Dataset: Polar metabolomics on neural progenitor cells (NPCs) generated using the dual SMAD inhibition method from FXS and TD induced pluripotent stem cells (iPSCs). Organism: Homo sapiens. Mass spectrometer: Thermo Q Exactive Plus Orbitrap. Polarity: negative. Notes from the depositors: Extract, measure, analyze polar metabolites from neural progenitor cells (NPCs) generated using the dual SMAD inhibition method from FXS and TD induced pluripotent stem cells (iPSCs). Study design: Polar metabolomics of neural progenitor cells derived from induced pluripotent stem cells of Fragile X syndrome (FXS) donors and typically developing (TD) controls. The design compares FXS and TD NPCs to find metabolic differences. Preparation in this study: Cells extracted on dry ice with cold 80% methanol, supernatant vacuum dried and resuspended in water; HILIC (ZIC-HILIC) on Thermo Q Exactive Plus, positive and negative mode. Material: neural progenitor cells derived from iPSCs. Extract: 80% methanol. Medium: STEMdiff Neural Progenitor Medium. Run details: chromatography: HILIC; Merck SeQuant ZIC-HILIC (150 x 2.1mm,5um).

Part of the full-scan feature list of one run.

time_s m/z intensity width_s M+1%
414 86.023 1.5e6 48 -
419 76.969 1.3e6 40 -
422 91.029 3.4e6 6 -
424 89.023 7.8e6 7 -
424 93.033 2.3e6 118 -
425 94.979 8.2e6 104 -
428 287.052 1.9e6 14 12
429 135.029 2.2e7 11 4
429 91.029 4.9e6 7 -
429 323.079 1.5e6 9 12
431 106.040 3.2e7 6 -
431 111.019 1.8e6 23 -
435 81.044 2.5e6 34 -
439 106.040 3.4e7 16 -
439 91.029 5.0e6 16 -
441 245.043 3.9e6 10 6
441 378.098 2.3e6 6 13
442 80.915 2.1e6 13 -
442 78.917 1.7e6 11 -
442 305.045 1.3e6 10 9
445 208.934 1.2e7 11 -
445 210.931 4.5e6 14 -
445 181.071 4.0e6 11 6
446 217.048 1.8e7 11 7
446 286.912 3.2e6 20 -
446 284.049 2.2e6 7 -
446 363.023 1.5e6 8 13
446 288.909 1.3e6 20 -
447 285.046 8.2e6 9 5
449 130.888 1.1e7 16 12
449 128.891 9.3e6 17 -
449 93.008 2.0e6 24 -
449 214.073 1.3e6 23 -
451 92.927 8.7e6 11 -
451 94.924 6.6e6 19 -
452 165.039 1.8e6 20 -
452 332.916 1.7e6 17 18
452 129.892 1.2e6 17 -
454 330.919 4.2e6 17 -
454 312.908 3.9e6 17 29
